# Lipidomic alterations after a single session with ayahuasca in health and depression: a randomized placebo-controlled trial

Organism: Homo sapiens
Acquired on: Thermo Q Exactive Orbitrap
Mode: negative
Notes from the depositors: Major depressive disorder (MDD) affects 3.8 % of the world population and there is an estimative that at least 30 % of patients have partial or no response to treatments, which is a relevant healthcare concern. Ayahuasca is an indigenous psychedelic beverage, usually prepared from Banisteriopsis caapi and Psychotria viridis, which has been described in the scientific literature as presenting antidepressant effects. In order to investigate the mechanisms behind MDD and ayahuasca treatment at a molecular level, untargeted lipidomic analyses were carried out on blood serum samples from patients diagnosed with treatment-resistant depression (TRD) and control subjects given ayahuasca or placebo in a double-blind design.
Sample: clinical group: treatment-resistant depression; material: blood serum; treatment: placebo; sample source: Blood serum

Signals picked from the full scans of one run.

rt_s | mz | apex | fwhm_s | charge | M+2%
799 | 125.0608 | 2.2e5 | 21 | - | -
799 | 327.1448 | 2.1e5 | 9 | - | -
799 | 389.2180 | 1.6e5 | 6 | - | -
799 | 342.9489 | 3.1e5 | 17 | - | -
799 | 358.9460 | 2.4e5 | 11 | - | -
799 | 396.9306 | 2.3e5 | 7 | - | -
799 | 437.0264 | 2.2e5 | 12 | - | -
799 | 196.9515 | 2.2e5 | 22 | - | -
799 | 523.3302 | 1.7e5 | 5 | - | -
800 | 623.9760 | 3.0e5 | 19 | - | -
800 | 199.0613 | 2.9e5 | 10 | - | -
800 | 220.9809 | 2.8e5 | 22 | - | -
800 | 229.0446 | 2.3e5 | 19 | - | -
800 | 197.0820 | 2.3e5 | 4 | - | -
800 | 320.9965 | 2.0e5 | 4 | - | -
801 | 178.9429 | 4.0e5 | 14 | - | -
801 | 286.0031 | 3.8e5 | 17 | - | -
801 | 401.9995 | 3.3e5 | 14 | - | -
801 | 434.9480 | 3.1e5 | 19 | - | -
801 | 546.0189 | 3.1e5 | 17 | - | -
801 | 516.9346 | 2.7e5 | 11 | - | -
801 | 187.0976 | 2.1e5 | 6 | - | -
801 | 153.0922 | 1.9e5 | 4 | - | -
801 | 550.9212 | 1.6e5 | 8 | - | -
801 | 756.9270 | 1.5e5 | 4 | - | -
801 | 254.9611 | 3.6e5 | 19 | - | -
801 | 129.9757 | 3.2e5 | 8 | - | -
801 | 376.9539 | 2.8e5 | 14 | - | -
802 | 209.0044 | 4.0e5 | 11 | - | -
802 | 498.9665 | 3.4e5 | 6 | - | -
802 | 213.0769 | 3.1e5 | 59 | - | -
802 | 389.0764 | 3.0e5 | 24 | - | -
802 | 785.0071 | 2.3e5 | 8 | - | -
802 | 314.9278 | 2.1e5 | 10 | - | -
802 | 180.0666 | 1.8e5 | 7 | - | -
802 | 168.0302 | 1.5e5 | 5 | - | -
802 | 241.0565 | 1.5e5 | 5 | - | -
802 | 376.1958 | 1.3e5 | 6 | - | -
803 | 189.0073 | 3.7e5 | 12 | - | -
803 | 328.8846 | 3.0e5 | 12 | - | -
803 | 140.9723 | 2.6e5 | 28 | - | -
803 | 412.8963 | 2.5e5 | 8 | - | -
803 | 510.9673 | 2.4e5 | 7 | - | -
803 | 378.0583 | 2.2e5 | 3 | - | -
803 | 704.0074 | 1.9e5 | 8 | - | -
803 | 180.9401 | 1.9e5 | 7 | - | -
803 | 345.2285 | 1.6e5 | 7 | - | -
803 | 500.9386 | 1.6e5 | 7 | - | -
804 | 424.9522 | 4.0e5 | 12 | - | -
804 | 416.9739 | 3.7e5 | 19 | - | -
804 | 519.0314 | 3.2e5 | 17 | - | -
804 | 492.9602 | 2.9e5 | 12 | - | -
804 | 255.9488 | 2.7e5 | 8 | - | -
804 | 270.9749 | 2.6e5 | 7 | - | -
804 | 449.0974 | 2.4e5 | 9 | - | -
804 | 260.9461 | 2.3e5 | 4 | - | -
804 | 289.1295 | 2.2e5 | 7 | - | -
804 | 211.1338 | 1.7e5 | 4 | - | -
804 | 650.9505 | 3.8e5 | 12 | - | -
804 | 580.9696 | 3.3e5 | 11 | - | -
804 | 668.9075 | 3.0e5 | 4 | - | -
804 | 418.9693 | 2.4e5 | 6 | - | -
804 | 206.9803 | 2.3e5 | 14 | - | -
804 | 642.9389 | 2.0e5 | 4 | - | -
805 | 462.9689 | 3.1e5 | 9 | - | -
805 | 217.0199 | 2.4e5 | 6 | - | -
805 | 592.9207 | 2.2e5 | 6 | - | -
805 | 188.0051 | 1.4e5 | 17 | - | -
806 | 336.9670 | 3.3e5 | 10 | - | -
806 | 542.9915 | 3.0e5 | 17 | - | -
806 | 351.0161 | 2.8e5 | 13 | - | -
806 | 832.9112 | 2.8e5 | 10 | - | -
806 | 575.9533 | 2.6e5 | 10 | - | -
806 | 188.9718 | 2.5e5 | 7 | - | -
806 | 516.9516 | 2.5e5 | 11 | - | -
806 | 362.0156 | 1.9e5 | 14 | - | -
806 | 285.0332 | 1.6e5 | 6 | - | -
806 | 413.2201 | 1.5e5 | 7 | - | -
806 | 726.9373 | 1.5e5 | 7 | - | -
807 | 204.0264 | 4.0e5 | 25 | - | -
807 | 509.0049 | 3.9e5 | 9 | - | -
807 | 552.9703 | 3.9e5 | 13 | - | -
807 | 610.9954 | 3.5e5 | 12 | - | -
807 | 366.0336 | 3.1e5 | 20 | - | -
807 | 380.0049 | 3.1e5 | 9 | - | -
807 | 525.0184 | 3.0e5 | 8 | - | -
807 | 682.0121 | 2.7e5 | 9 | - | -
807 | 535.9554 | 2.4e5 | 9 | - | -
807 | 636.9752 | 2.4e5 | 16 | - | -
807 | 692.9974 | 2.2e5 | 9 | - | -
807 | 508.9368 | 2.2e5 | 12 | - | -
807 | 389.1816 | 1.4e5 | 4 | - | -
807 | 554.9719 | 4.1e5 | 13 | - | -
807 | 510.9181 | 3.5e5 | 10 | - | -
807 | 361.9895 | 3.5e5 | 16 | - | -
807 | 560.9887 | 2.7e5 | 16 | - | -
807 | 340.9869 | 2.3e5 | 15 | - | -
807 | 135.0451 | 1.9e5 | 6 | - | -
807 | 529.0378 | 1.8e5 | 12 | - | -
807 | 172.1424 | 1.5e5 | 15 | - | -
